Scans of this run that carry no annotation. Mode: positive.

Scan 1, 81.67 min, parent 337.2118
| m/z | rel. int. |
|---|---|
| 122.949 | 5 |
| 151.149 | 8 |
| 175.209 | 4 |
| 179.128 | 6 |
| 193.173 | 5 |
| 235.285 | 5 |
| 238.276 | 8 |
| 277.291 | 19 |
| 279.211 | 14 |
| 281.315 | 6 |
| 294.250 | 6 |
| 295.236 | 9 |
| 301.342 | 14 |
| 319.334 | 100 |
| 320.377 | 18 |

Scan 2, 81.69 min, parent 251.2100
| m/z | rel. int. |
|---|---|
| 119.134 | 6 |
| 140.074 | 5 |
| 149.158 | 7 |
| 155.166 | 5 |
| 175.088 | 13 |
| 177.223 | 7 |
| 179.228 | 50 |
| 180.181 | 19 |
| 191.206 | 41 |
| 194.227 | 77 |
| 195.206 | 8 |
| 215.184 | 10 |
| 233.294 | 100 |
| 234.277 | 38 |
| 234.993 | 7 |

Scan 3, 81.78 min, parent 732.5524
| m/z | rel. int. |
|---|---|
| 184.130 | 100 |
| 393.687 | 4 |
| 496.781 | 11 |
| 547.623 | 8 |
| 591.821 | 11 |
| 624.071 | 8 |
| 647.405 | 12 |
| 671.933 | 9 |
| 672.876 | 18 |
| 674.038 | 5 |
| 674.921 | 9 |
| 696.962 | 12 |
| 697.845 | 7 |
| 713.966 | 29 |
| 714.954 | 32 |
| 715.821 | 49 |

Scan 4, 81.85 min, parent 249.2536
| m/z | rel. int. |
|---|---|
| 132.129 | 100 |

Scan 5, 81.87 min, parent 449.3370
| m/z | rel. int. |
|---|---|
| 141.158 | 7 |
| 289.303 | 5 |
| 291.268 | 10 |
| 361.651 | 10 |
| 363.978 | 5 |
| 365.366 | 11 |
| 388.827 | 8 |
| 389.440 | 16 |
| 390.359 | 6 |
| 391.279 | 31 |
| 392.406 | 10 |
| 393.473 | 8 |
| 405.396 | 10 |
| 406.241 | 7 |
| 421.446 | 7 |
| 431.439 | 100 |
| 432.426 | 27 |
| 433.330 | 9 |

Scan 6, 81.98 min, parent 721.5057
| m/z | rel. int. |
|---|---|
| 184.125 | 12 |
| 595.540 | 9 |
| 601.042 | 15 |
| 602.207 | 11 |
| 603.273 | 11 |
| 618.373 | 9 |
| 636.368 | 9 |
| 660.484 | 16 |
| 661.194 | 100 |
| 662.139 | 50 |
| 662.885 | 10 |
| 663.526 | 14 |
| 664.205 | 10 |
| 677.330 | 12 |
| 691.386 | 13 |
| 702.980 | 33 |
| 703.879 | 38 |
| 704.818 | 18 |

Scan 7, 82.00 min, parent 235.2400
| m/z | rel. int. |
|---|---|
| 98.123 | 11 |
| 113.101 | 6 |
| 119.154 | 8 |
| 123.089 | 8 |
| 124.001 | 5 |
| 132.960 | 6 |
| 137.100 | 8 |
| 138.165 | 99 |
| 138.957 | 8 |
| 152.138 | 10 |
| 176.074 | 8 |
| 177.200 | 18 |
| 179.153 | 11 |
| 193.170 | 100 |
| 193.978 | 8 |
| 208.263 | 4 |

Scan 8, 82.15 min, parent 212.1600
| m/z | rel. int. |
|---|---|
| 58.083 | 5 |
| 110.043 | 7 |
| 113.103 | 43 |
| 127.163 | 6 |
| 139.091 | 62 |
| 154.163 | 100 |
| 169.206 | 7 |
| 170.175 | 53 |
| 196.202 | 9 |

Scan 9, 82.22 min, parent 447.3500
| m/z | rel. int. |
|---|---|
| 141.118 | 56 |
| 288.182 | 10 |
| 289.218 | 100 |
| 307.206 | 39 |
| 387.407 | 4 |
| 389.320 | 6 |
| 429.456 | 34 |
| 430.387 | 10 |
| 431.249 | 36 |

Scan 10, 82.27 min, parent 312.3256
| m/z | rel. int. |
|---|---|
| 102.932 | 9 |
| 153.148 | 17 |
| 158.810 | 10 |
| 171.866 | 7 |
| 186.005 | 15 |
| 210.266 | 9 |
| 227.142 | 90 |
| 228.081 | 11 |
| 235.164 | 11 |
| 250.224 | 11 |
| 254.293 | 100 |
| 255.250 | 13 |
| 267.274 | 16 |
| 268.308 | 50 |
| 297.866 | 7 |

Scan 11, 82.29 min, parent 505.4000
| m/z | rel. int. |
|---|---|
| 207.131 | 6 |
| 283.201 | 7 |
| 403.278 | 6 |
| 417.251 | 11 |
| 420.073 | 21 |
| 421.071 | 11 |
| 445.167 | 23 |
| 445.802 | 8 |
| 447.463 | 22 |
| 448.543 | 6 |
| 455.423 | 6 |
| 458.456 | 11 |
| 459.427 | 10 |
| 469.507 | 13 |
| 470.370 | 7 |
| 487.546 | 100 |
| 488.530 | 21 |
| 497.139 | 21 |

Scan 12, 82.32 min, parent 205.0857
| m/z | rel. int. |
|---|---|
| 84.930 | 15 |
| 117.909 | 4 |
| 127.084 | 5 |
| 143.152 | 18 |
| 145.145 | 25 |
| 147.078 | 26 |
| 149.136 | 100 |
| 162.208 | 7 |
| 163.031 | 69 |
| 163.932 | 18 |
| 177.149 | 22 |
| 188.226 | 49 |

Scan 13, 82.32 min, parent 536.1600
| m/z | rel. int. |
|---|---|
| 149.045 | 39 |
| 167.055 | 15 |
| 221.084 | 8 |
| 223.063 | 9 |
| 239.095 | 6 |
| 281.051 | 54 |
| 299.062 | 100 |
| 320.919 | 8 |
| 322.914 | 4 |
| 341.017 | 7 |
| 344.976 | 13 |
| 359.029 | 14 |
| 415.036 | 52 |
| 417.857 | 24 |
| 434.860 | 5 |
| 451.863 | 6 |
| 476.870 | 52 |
| 503.107 | 8 |

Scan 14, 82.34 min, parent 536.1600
| m/z | rel. int. |
|---|---|
| 281.125 | 20 |
| 476.760 | 4 |
| 503.287 | 34 |
| 517.745 | 6 |
| 519.265 | 100 |

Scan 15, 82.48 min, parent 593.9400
| m/z | rel. int. |
|---|---|
| 420.025 | 10 |
| 534.070 | 100 |
| 535.231 | 7 |
| 536.203 | 5 |
| 575.753 | 13 |
| 576.829 | 18 |

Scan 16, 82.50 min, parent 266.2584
| m/z | rel. int. |
|---|---|
| 126.169 | 4 |
| 140.177 | 15 |
| 152.198 | 16 |
| 153.131 | 4 |
| 154.151 | 13 |
| 166.201 | 39 |
| 167.207 | 55 |
| 180.196 | 100 |
| 181.182 | 7 |
| 206.236 | 6 |
| 224.247 | 6 |
| 248.262 | 20 |
| 249.298 | 9 |

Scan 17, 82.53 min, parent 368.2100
| m/z | rel. int. |
|---|---|
| 132.135 | 100 |
| 308.325 | 4 |
| 310.361 | 4 |
| 350.330 | 16 |
| 351.418 | 6 |

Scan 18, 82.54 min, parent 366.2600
| m/z | rel. int. |
|---|---|
| 154.120 | 100 |
| 170.155 | 33 |
| 174.038 | 24 |
| 268.300 | 53 |
| 271.978 | 26 |
| 281.115 | 45 |
| 309.300 | 23 |
| 348.159 | 28 |
| 348.220 | 38 |
| 348.265 | 27 |

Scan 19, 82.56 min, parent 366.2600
| m/z | rel. int. |
|---|---|
| 175.192 | 14 |
| 221.182 | 59 |
| 224.171 | 17 |
| 238.831 | 21 |
| 263.266 | 17 |
| 279.287 | 19 |
| 306.211 | 100 |
| 307.380 | 33 |
| 308.271 | 71 |
| 309.265 | 53 |
| 320.339 | 61 |
| 321.384 | 15 |
| 325.227 | 18 |
| 330.074 | 24 |
| 331.134 | 48 |
| 336.072 | 15 |
| 338.347 | 14 |
| 345.989 | 25 |

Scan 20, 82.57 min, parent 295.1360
| m/z | rel. int. |
|---|---|
| 123.035 | 22 |
| 138.034 | 34 |
| 140.142 | 100 |
| 154.135 | 41 |
| 163.115 | 9 |
| 169.974 | 9 |
| 197.244 | 40 |
| 211.012 | 8 |
| 213.873 | 8 |
| 220.106 | 21 |
| 225.229 | 20 |
| 235.296 | 61 |
| 238.959 | 74 |
| 242.202 | 9 |
| 253.170 | 48 |
| 279.135 | 8 |
| 292.975 | 13 |

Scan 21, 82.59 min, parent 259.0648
| m/z | rel. int. |
|---|---|
| 135.055 | 7 |
| 147.141 | 4 |
| 162.185 | 95 |
| 163.072 | 5 |
| 175.135 | 5 |
| 178.169 | 4 |
| 183.232 | 5 |
| 185.215 | 86 |
| 187.133 | 8 |
| 199.229 | 63 |
| 202.221 | 27 |
| 217.271 | 30 |
| 222.121 | 8 |
| 225.256 | 5 |
| 229.282 | 29 |
| 241.276 | 100 |
| 242.166 | 27 |
| 242.875 | 10 |

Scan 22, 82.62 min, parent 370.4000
| m/z | rel. int. |
|---|---|
| 133.085 | 7 |
| 254.028 | 10 |
| 258.318 | 10 |
| 279.338 | 7 |
| 281.074 | 7 |
| 283.301 | 6 |
| 285.074 | 29 |
| 298.351 | 7 |
| 310.379 | 35 |
| 311.329 | 17 |
| 312.191 | 21 |
| 313.330 | 16 |
| 325.391 | 15 |
| 326.357 | 17 |
| 328.307 | 20 |
| 329.199 | 26 |
| 334.370 | 13 |
| 353.403 | 100 |

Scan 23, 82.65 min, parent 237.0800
| m/z | rel. int. |
|---|---|
| 116.968 | 37 |
| 134.979 | 4 |
| 195.036 | 100 |
| 237.083 | 12 |

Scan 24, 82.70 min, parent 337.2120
| m/z | rel. int. |
|---|---|
| 123.094 | 15 |
| 182.869 | 15 |
| 218.142 | 21 |
| 222.769 | 32 |
| 225.278 | 31 |
| 230.899 | 18 |
| 237.802 | 33 |
| 245.114 | 15 |
| 249.910 | 32 |
| 251.279 | 27 |
| 253.288 | 42 |
| 255.295 | 16 |
| 291.828 | 31 |
| 293.348 | 51 |
| 294.832 | 54 |
| 315.920 | 22 |
| 320.201 | 100 |
| 327.950 | 34 |

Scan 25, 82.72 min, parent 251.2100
| m/z | rel. int. |
|---|---|
| 133.145 | 8 |
| 139.137 | 30 |
| 140.152 | 14 |
| 152.171 | 6 |
| 175.191 | 15 |
| 180.234 | 24 |
| 181.139 | 8 |
| 191.133 | 37 |
| 194.236 | 63 |
| 195.228 | 16 |
| 205.204 | 6 |
| 207.191 | 7 |
| 215.174 | 10 |
| 233.271 | 100 |
| 234.257 | 72 |

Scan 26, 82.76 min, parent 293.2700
| m/z | rel. int. |
|---|---|
| 98.096 | 31 |
| 124.112 | 58 |
| 138.128 | 84 |
| 139.123 | 14 |
| 140.144 | 19 |
| 141.139 | 12 |
| 153.139 | 60 |
| 164.143 | 100 |
| 178.159 | 47 |
| 179.154 | 14 |
| 181.169 | 14 |
| 193.170 | 14 |
| 221.201 | 50 |
| 233.202 | 11 |
| 236.212 | 92 |
| 250.227 | 41 |
| 275.198 | 11 |
| 276.244 | 20 |

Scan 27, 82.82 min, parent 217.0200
| m/z | rel. int. |
|---|---|
| 95.111 | 5 |
| 130.175 | 11 |
| 141.175 | 5 |
| 155.002 | 17 |
| 157.054 | 100 |
| 158.182 | 29 |
| 160.127 | 7 |
| 173.222 | 30 |
| 174.022 | 15 |
| 176.206 | 16 |
| 199.185 | 52 |

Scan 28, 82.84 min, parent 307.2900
| m/z | rel. int. |
|---|---|
| 138.983 | 11 |
| 153.137 | 54 |
| 154.076 | 12 |
| 166.170 | 6 |
| 170.005 | 6 |
| 180.110 | 6 |
| 183.234 | 9 |
| 208.236 | 6 |
| 222.048 | 12 |
| 232.954 | 7 |
| 246.190 | 9 |
| 248.132 | 12 |
| 251.079 | 45 |
| 265.312 | 15 |
| 289.349 | 100 |
| 290.328 | 84 |
| 291.265 | 8 |
| 305.226 | 7 |

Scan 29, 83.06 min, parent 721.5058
| m/z | rel. int. |
|---|---|
| 184.131 | 59 |
| 537.752 | 17 |
| 595.571 | 27 |
| 597.918 | 15 |
| 601.542 | 10 |
| 606.780 | 13 |
| 635.986 | 17 |
| 636.935 | 41 |
| 661.819 | 23 |
| 662.693 | 14 |
| 663.681 | 17 |
| 664.673 | 13 |
| 677.624 | 16 |
| 678.861 | 17 |
| 679.645 | 18 |
| 702.918 | 35 |
| 703.788 | 100 |
| 704.856 | 55 |

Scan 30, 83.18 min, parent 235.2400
| m/z | rel. int. |
|---|---|
| 138.185 | 100 |
| 139.062 | 6 |
| 152.149 | 13 |
| 153.175 | 26 |
| 153.821 | 7 |
| 175.164 | 33 |
| 193.151 | 73 |
| 193.947 | 7 |
| 217.273 | 65 |
| 218.176 | 15 |

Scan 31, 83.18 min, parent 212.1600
| m/z | rel. int. |
|---|---|
| 96.051 | 9 |
| 100.130 | 6 |
| 152.200 | 21 |
| 155.182 | 100 |
| 156.150 | 9 |
| 167.191 | 4 |
| 170.186 | 29 |
| 180.941 | 4 |
| 194.235 | 70 |

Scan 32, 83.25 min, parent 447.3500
| m/z | rel. int. |
|---|---|
| 141.154 | 58 |
| 149.145 | 4 |
| 289.176 | 100 |
| 307.330 | 27 |
| 362.120 | 4 |
| 363.246 | 5 |
| 387.395 | 5 |
| 405.314 | 5 |
| 430.381 | 8 |
| 431.243 | 41 |

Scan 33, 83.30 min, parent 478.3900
| m/z | rel. int. |
|---|---|
| 102.128 | 6 |
| 167.993 | 4 |
| 304.904 | 15 |
| 322.915 | 31 |
| 359.843 | 5 |
| 360.838 | 27 |
| 418.857 | 19 |
| 419.853 | 100 |

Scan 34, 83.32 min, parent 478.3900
| m/z | rel. int. |
|---|---|
| 251.275 | 6 |
| 292.718 | 6 |
| 309.284 | 6 |
| 323.240 | 6 |
| 348.815 | 7 |
| 392.324 | 5 |
| 393.319 | 33 |
| 394.404 | 18 |
| 397.309 | 7 |
| 417.688 | 10 |
| 420.508 | 24 |
| 421.426 | 10 |
| 434.930 | 12 |
| 436.520 | 7 |
| 443.484 | 6 |
| 460.491 | 100 |
| 461.480 | 53 |
| 462.360 | 10 |

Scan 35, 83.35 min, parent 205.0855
| m/z | rel. int. |
|---|---|
| 121.059 | 4 |
| 145.145 | 17 |
| 147.144 | 12 |
| 150.103 | 8 |
| 163.140 | 100 |
| 164.113 | 25 |
| 181.830 | 14 |

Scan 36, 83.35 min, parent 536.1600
| m/z | rel. int. |
|---|---|
| 149.045 | 39 |
| 167.055 | 13 |
| 221.084 | 9 |
| 223.063 | 9 |
| 239.095 | 6 |
| 281.051 | 53 |
| 299.062 | 100 |
| 320.919 | 11 |
| 341.018 | 6 |
| 344.976 | 13 |
| 358.844 | 7 |
| 359.029 | 15 |
| 415.037 | 51 |
| 417.857 | 28 |
| 434.859 | 6 |
| 451.863 | 8 |
| 476.870 | 64 |
| 503.107 | 10 |

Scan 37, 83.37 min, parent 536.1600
| m/z | rel. int. |
|---|---|
| 281.201 | 17 |
| 503.290 | 34 |
| 517.842 | 6 |
| 519.290 | 100 |

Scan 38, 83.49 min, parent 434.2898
| m/z | rel. int. |
|---|---|
| 98.984 | 100 |
| 123.117 | 6 |
| 134.974 | 5 |
| 162.009 | 8 |
| 178.027 | 6 |
| 210.950 | 7 |
| 260.959 | 6 |
| 294.753 | 5 |
| 350.407 | 5 |
| 360.837 | 11 |
| 375.846 | 6 |
| 392.850 | 24 |
| 409.820 | 4 |
| 434.294 | 8 |

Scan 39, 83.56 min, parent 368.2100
| m/z | rel. int. |
|---|---|
| 97.093 | 10 |
| 159.136 | 10 |
| 195.189 | 10 |
| 196.010 | 13 |
| 265.333 | 9 |
| 267.307 | 11 |
| 279.258 | 22 |
| 283.192 | 43 |
| 284.328 | 47 |
| 300.278 | 9 |
| 308.279 | 100 |
| 310.274 | 36 |
| 323.190 | 12 |
| 324.167 | 21 |
| 326.353 | 33 |
| 332.360 | 28 |
| 352.304 | 18 |
| 360.040 | 11 |

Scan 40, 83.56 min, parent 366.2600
| m/z | rel. int. |
|---|---|
| 95.085 | 20 |
| 106.919 | 17 |
| 142.122 | 20 |
| 154.120 | 100 |
| 212.209 | 17 |
| 227.824 | 14 |
| 300.244 | 19 |
| 333.291 | 16 |
| 343.773 | 16 |
| 348.213 | 28 |

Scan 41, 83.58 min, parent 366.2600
| m/z | rel. int. |
|---|---|
| 123.120 | 11 |
| 125.096 | 27 |
| 164.211 | 22 |
| 183.181 | 19 |
| 221.251 | 31 |
| 248.858 | 24 |
| 269.188 | 18 |
| 282.714 | 23 |
| 284.341 | 62 |
| 292.161 | 12 |
| 308.107 | 100 |
| 308.821 | 54 |
| 324.368 | 60 |
| 336.726 | 20 |
| 358.840 | 26 |

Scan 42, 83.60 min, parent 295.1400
| m/z | rel. int. |
|---|---|
| 220.210 | 11 |
| 221.227 | 5 |
| 237.225 | 17 |
| 251.258 | 5 |
| 253.255 | 13 |
| 276.328 | 5 |
| 277.348 | 100 |
| 278.288 | 48 |
| 278.936 | 4 |

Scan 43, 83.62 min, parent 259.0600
| m/z | rel. int. |
|---|---|
| 113.075 | 8 |
| 116.114 | 9 |
| 118.032 | 4 |
| 122.869 | 5 |
| 124.930 | 9 |
| 128.905 | 16 |
| 141.087 | 4 |
| 159.181 | 9 |
| 170.913 | 5 |
| 172.171 | 4 |
| 185.210 | 100 |
| 188.158 | 5 |
| 201.121 | 16 |
| 211.085 | 17 |
| 211.992 | 13 |
| 218.130 | 8 |
| 223.273 | 29 |
| 229.258 | 67 |

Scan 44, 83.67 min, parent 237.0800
| m/z | rel. int. |
|---|---|
| 116.968 | 36 |
| 134.978 | 4 |
| 195.036 | 100 |
| 237.083 | 11 |

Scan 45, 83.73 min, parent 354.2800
| m/z | rel. int. |
|---|---|
| 103.130 | 100 |
| 118.130 | 43 |
| 175.177 | 79 |
| 294.343 | 6 |
| 336.408 | 29 |
| 337.316 | 51 |

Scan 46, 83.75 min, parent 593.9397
| m/z | rel. int. |
|---|---|
| 311.336 | 7 |
| 506.524 | 7 |
| 508.440 | 8 |
| 509.392 | 16 |
| 519.577 | 8 |
| 531.611 | 9 |
| 533.368 | 15 |
| 534.133 | 26 |
| 535.398 | 7 |
| 536.639 | 7 |
| 550.562 | 12 |
| 551.755 | 11 |
| 558.771 | 7 |
| 575.773 | 46 |
| 576.835 | 100 |
| 577.800 | 12 |
| 585.222 | 33 |
| 586.181 | 11 |

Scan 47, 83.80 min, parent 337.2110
| m/z | rel. int. |
|---|---|
| 163.203 | 7 |
| 167.125 | 7 |
| 179.155 | 45 |
| 183.197 | 13 |
| 195.251 | 8 |
| 199.228 | 12 |
| 222.281 | 15 |
| 260.326 | 9 |
| 263.323 | 12 |
| 267.193 | 8 |
| 277.326 | 100 |
| 278.209 | 14 |
| 280.323 | 34 |
| 293.269 | 18 |
| 318.357 | 19 |
| 321.217 | 11 |

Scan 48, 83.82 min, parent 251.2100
| m/z | rel. int. |
|---|---|
| 122.121 | 6 |
| 126.095 | 12 |
| 133.154 | 22 |
| 151.121 | 9 |
| 152.110 | 17 |
| 163.111 | 5 |
| 164.193 | 6 |
| 167.203 | 11 |
| 175.116 | 20 |
| 177.211 | 5 |
| 178.168 | 39 |
| 207.183 | 11 |
| 210.199 | 12 |
| 218.100 | 8 |
| 220.020 | 6 |
| 223.237 | 16 |
| 234.295 | 100 |
| 235.089 | 14 |

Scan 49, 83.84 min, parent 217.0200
| m/z | rel. int. |
|---|---|
| 99.028 | 4 |
| 115.911 | 6 |
| 141.141 | 6 |
| 147.084 | 6 |
| 157.157 | 100 |
| 158.165 | 29 |
| 159.122 | 10 |
| 173.178 | 22 |
| 175.212 | 11 |
| 176.198 | 20 |

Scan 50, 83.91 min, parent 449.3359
| m/z | rel. int. |
|---|---|
| 140.873 | 8 |
| 291.308 | 8 |
| 317.324 | 6 |
| 349.396 | 7 |
| 361.373 | 9 |
| 363.877 | 7 |
| 365.007 | 13 |
| 389.188 | 17 |
| 390.138 | 7 |
| 391.222 | 19 |
| 392.328 | 7 |
| 405.695 | 9 |
| 407.500 | 8 |
| 408.240 | 8 |
| 419.185 | 8 |
| 431.513 | 100 |
| 432.472 | 18 |
| 433.302 | 12 |

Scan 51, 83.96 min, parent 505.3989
| m/z | rel. int. |
|---|---|
| 281.197 | 5 |
| 371.419 | 6 |
| 392.879 | 5 |
| 417.385 | 14 |
| 420.017 | 18 |
| 420.963 | 12 |
| 422.170 | 6 |
| 445.465 | 15 |
| 447.523 | 9 |
| 448.888 | 8 |
| 459.732 | 7 |
| 463.470 | 13 |
| 469.527 | 15 |
| 470.411 | 9 |
| 487.523 | 100 |
| 488.471 | 36 |
| 489.346 | 5 |
| 496.759 | 11 |

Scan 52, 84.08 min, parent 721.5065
| m/z | rel. int. |
|---|---|
| 184.106 | 32 |
| 551.700 | 17 |
| 575.095 | 12 |
| 580.734 | 13 |
| 595.413 | 49 |
| 597.645 | 16 |
| 616.891 | 14 |
| 636.289 | 26 |
| 661.472 | 27 |
| 662.606 | 22 |
| 663.632 | 40 |
| 664.628 | 16 |
| 677.659 | 12 |
| 678.717 | 17 |
| 685.934 | 14 |
| 702.952 | 62 |
| 703.774 | 100 |
| 704.876 | 57 |

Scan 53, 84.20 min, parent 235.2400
| m/z | rel. int. |
|---|---|
| 136.170 | 32 |
| 163.161 | 9 |
| 176.229 | 7 |
| 193.105 | 100 |
| 193.908 | 9 |
| 216.269 | 8 |
| 218.269 | 21 |

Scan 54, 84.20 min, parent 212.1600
| m/z | rel. int. |
|---|---|
| 111.151 | 10 |
| 137.026 | 42 |
| 145.914 | 5 |
| 156.136 | 6 |
| 170.218 | 100 |
| 171.175 | 20 |

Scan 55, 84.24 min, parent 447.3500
| m/z | rel. int. |
|---|---|
| 97.072 | 5 |
| 105.101 | 6 |
| 133.985 | 7 |
| 149.023 | 100 |
| 170.915 | 7 |
| 186.815 | 6 |
| 235.142 | 14 |
| 281.265 | 7 |
| 334.331 | 7 |
| 361.024 | 17 |
| 445.475 | 7 |

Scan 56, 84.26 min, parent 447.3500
| m/z | rel. int. |
|---|---|
| 141.165 | 70 |
| 289.301 | 100 |
| 307.323 | 36 |
| 362.163 | 7 |
| 363.260 | 11 |
| 387.325 | 7 |
| 389.327 | 9 |
| 402.852 | 4 |
| 405.465 | 4 |
| 411.234 | 5 |
| 429.489 | 38 |
| 430.441 | 11 |
| 431.257 | 50 |

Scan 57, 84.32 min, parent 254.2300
| m/z | rel. int. |
|---|---|
| 114.094 | 6 |
| 138.156 | 57 |
| 140.144 | 13 |
| 152.144 | 22 |
| 153.170 | 11 |
| 154.163 | 21 |
| 155.201 | 17 |
| 156.128 | 11 |
| 169.202 | 6 |
| 178.203 | 29 |
| 181.232 | 49 |
| 182.222 | 51 |
| 194.186 | 31 |
| 196.237 | 100 |
| 210.252 | 5 |
| 212.252 | 19 |
| 235.278 | 62 |
| 251.304 | 6 |

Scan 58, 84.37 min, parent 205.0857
| m/z | rel. int. |
|---|---|
| 104.080 | 24 |
| 105.104 | 21 |
| 123.151 | 5 |
| 126.042 | 5 |
| 145.129 | 6 |
| 149.195 | 100 |
| 163.142 | 47 |
| 164.096 | 42 |
| 172.993 | 10 |
| 177.103 | 8 |
| 187.167 | 69 |
| 188.197 | 34 |
| 201.801 | 6 |

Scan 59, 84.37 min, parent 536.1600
| m/z | rel. int. |
|---|---|
| 149.045 | 40 |
| 167.055 | 15 |
| 221.084 | 8 |
| 223.063 | 9 |
| 239.094 | 6 |
| 281.051 | 53 |
| 299.062 | 100 |
| 320.919 | 9 |
| 322.915 | 6 |
| 341.017 | 6 |
| 344.976 | 13 |
| 358.844 | 6 |
| 359.028 | 16 |
| 415.036 | 55 |
| 417.857 | 25 |
| 451.862 | 9 |
| 476.870 | 60 |
| 503.106 | 10 |

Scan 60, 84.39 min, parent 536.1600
| m/z | rel. int. |
|---|---|
| 281.223 | 22 |
| 503.288 | 38 |
| 517.737 | 7 |
| 518.732 | 14 |
| 519.357 | 100 |

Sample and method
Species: Homo sapiens
Acquired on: LTQ Orbitrap Velos
Treatment: icMERS-CoV infection
Method: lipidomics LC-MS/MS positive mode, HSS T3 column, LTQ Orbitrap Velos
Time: 24 h
Material: primary human airway epithelial cells
Title: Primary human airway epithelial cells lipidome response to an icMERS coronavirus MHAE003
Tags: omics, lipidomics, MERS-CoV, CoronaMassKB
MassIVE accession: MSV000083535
